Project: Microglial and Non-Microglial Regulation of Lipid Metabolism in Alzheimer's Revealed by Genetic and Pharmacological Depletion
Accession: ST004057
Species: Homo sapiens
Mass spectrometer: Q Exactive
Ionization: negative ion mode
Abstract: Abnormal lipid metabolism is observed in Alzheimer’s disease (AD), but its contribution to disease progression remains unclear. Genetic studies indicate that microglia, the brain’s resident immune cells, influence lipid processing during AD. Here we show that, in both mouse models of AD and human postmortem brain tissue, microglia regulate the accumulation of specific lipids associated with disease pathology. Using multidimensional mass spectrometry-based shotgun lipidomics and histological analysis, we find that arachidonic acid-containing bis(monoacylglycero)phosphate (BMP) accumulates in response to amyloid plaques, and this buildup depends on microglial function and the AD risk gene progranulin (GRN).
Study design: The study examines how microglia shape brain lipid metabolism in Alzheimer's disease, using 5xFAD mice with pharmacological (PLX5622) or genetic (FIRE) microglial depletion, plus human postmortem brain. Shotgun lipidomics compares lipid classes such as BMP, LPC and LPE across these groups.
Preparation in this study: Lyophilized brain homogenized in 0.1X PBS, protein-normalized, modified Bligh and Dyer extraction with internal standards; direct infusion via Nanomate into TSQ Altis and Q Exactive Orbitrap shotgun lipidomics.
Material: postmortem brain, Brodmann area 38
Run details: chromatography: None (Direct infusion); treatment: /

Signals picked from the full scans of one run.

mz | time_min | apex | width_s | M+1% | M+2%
728.004 | 2.95 | 1.1e5 | 19 | - | -
792.548 | 2.95 | 9.2e4 | 13 | - | -
714.493 | 2.95 | 7.1e4 | 4 | 50 | -
595.381 | 2.95 | 6.2e4 | 18 | - | -
851.555 | 2.95 | 5.9e4 | 9 | - | -
786.558 | 2.96 | 6.4e4 | 8 | - | -
904.646 | 2.97 | 8.2e4 | 9 | - | -
762.996 | 2.97 | 5.3e4 | 47 | - | -
834.563 | 3.01 | 6.2e4 | 65 | - | -
734.966 | 3.01 | 5.7e4 | 9 | - | -
857.461 | 3.03 | 6.6e4 | 15 | - | -
803.338 | 3.03 | 5.7e4 | 17 | - | -
943.795 | 3.04 | 5.3e4 | 8 | - | -
595.883 | 3.05 | 6.7e4 | 5 | - | -
678.458 | 3.10 | 5.9e4 | 6 | - | -
581.366 | 3.11 | 8.1e4 | 2 | - | -
641.942 | 3.11 | 6.5e4 | 35 | - | -
786.559 | 3.13 | 7.6e4 | 9 | - | -
696.473 | 3.15 | 5.3e4 | 15 | - | -
791.550 | 3.16 | 5.7e4 | 10 | - | -
792.547 | 3.21 | 7.6e4 | 7 | - | -
567.945 | 3.21 | 6.5e4 | 23 | - | -
678.398 | 3.24 | 6.2e4 | 37 | - | -
617.941 | 3.24 | 5.4e4 | 14 | - | -
735.472 | 3.24 | 1.8e5 | 2 | 93 | -
875.921 | 3.24 | 1.5e5 | 3 | - | -
904.646 | 3.24 | 8.4e4 | 19 | - | -
866.497 | 3.24 | 6.5e4 | 7 | - | -
584.946 | 3.24 | 6.1e4 | 17 | - | -
991.519 | 3.24 | 5.9e4 | 8 | - | -
752.553 | 3.24 | 5.9e4 | 25 | - | -
714.493 | 3.24 | 5.4e4 | 8 | 87 | -
793.551 | 3.24 | 5.4e4 | 28 | - | -
792.546 | 3.25 | 6.1e4 | 2 | - | -
594.876 | 3.25 | 5.8e4 | 10 | - | -
840.525 | 3.25 | 5.4e4 | 13 | - | -
576.281 | 3.29 | 5.7e4 | 15 | - | -
591.946 | 3.29 | 5.5e4 | 38 | - | -
792.546 | 3.30 | 6.5e4 | 2 | - | -
860.630 | 3.33 | 7.1e4 | 5 | - | -
575.942 | 3.34 | 6.9e4 | 13 | - | -
841.571 | 3.38 | 8.5e4 | 8 | - | -
658.943 | 3.38 | 5.6e4 | 7 | - | -
752.004 | 3.39 | 5.9e4 | 10 | - | -
772.543 | 3.39 | 5.8e4 | 12 | - | -
595.910 | 3.42 | 6.0e4 | 9 | - | -
924.920 | 3.43 | 5.6e4 | 5 | - | -
605.868 | 3.45 | 6.4e4 | 35 | - | -
792.538 | 3.46 | 6.0e4 | 18 | - | -
859.522 | 3.47 | 1.1e5 | 40 | - | -
722.966 | 3.47 | 7.0e4 | 7 | - | -
803.338 | 3.47 | 6.2e4 | 4 | - | -
760.480 | 3.51 | 7.4e4 | 11 | - | -
851.556 | 3.57 | 6.0e4 | 9 | - | -
667.938 | 3.57 | 5.8e4 | 22 | - | -
676.437 | 3.58 | 5.5e4 | 5 | - | -
843.427 | 3.58 | 5.3e4 | 5 | - | -
841.571 | 3.60 | 9.0e4 | 8 | - | -
859.522 | 3.66 | 9.9e4 | 12 | - | -
708.936 | 3.66 | 5.8e4 | 17 | - | -
791.550 | 3.70 | 6.4e4 | 24 | - | -
794.943 | 3.77 | 5.4e4 | 26 | - | -
644.835 | 3.77 | 5.4e4 | 4 | - | -
792.539 | 3.80 | 5.6e4 | 8 | - | -
859.522 | 3.81 | 8.5e4 | 9 | - | -
760.981 | 3.81 | 6.0e4 | 12 | - | -
586.859 | 3.81 | 5.4e4 | 27 | 84 | -
904.646 | 3.82 | 7.5e4 | 12 | - | -
826.550 | 3.82 | 6.1e4 | 9 | - | -
758.491 | 3.84 | 6.0e4 | 8 | - | -
843.427 | 3.84 | 5.7e4 | 12 | - | -
599.523 | 3.84 | 5.3e4 | 24 | - | -
727.369 | 3.84 | 5.3e4 | 18 | - | -
846.542 | 3.85 | 5.4e4 | 10 | - | -
904.646 | 3.87 | 7.5e4 | 6 | - | -
575.952 | 3.88 | 6.2e4 | 11 | - | -
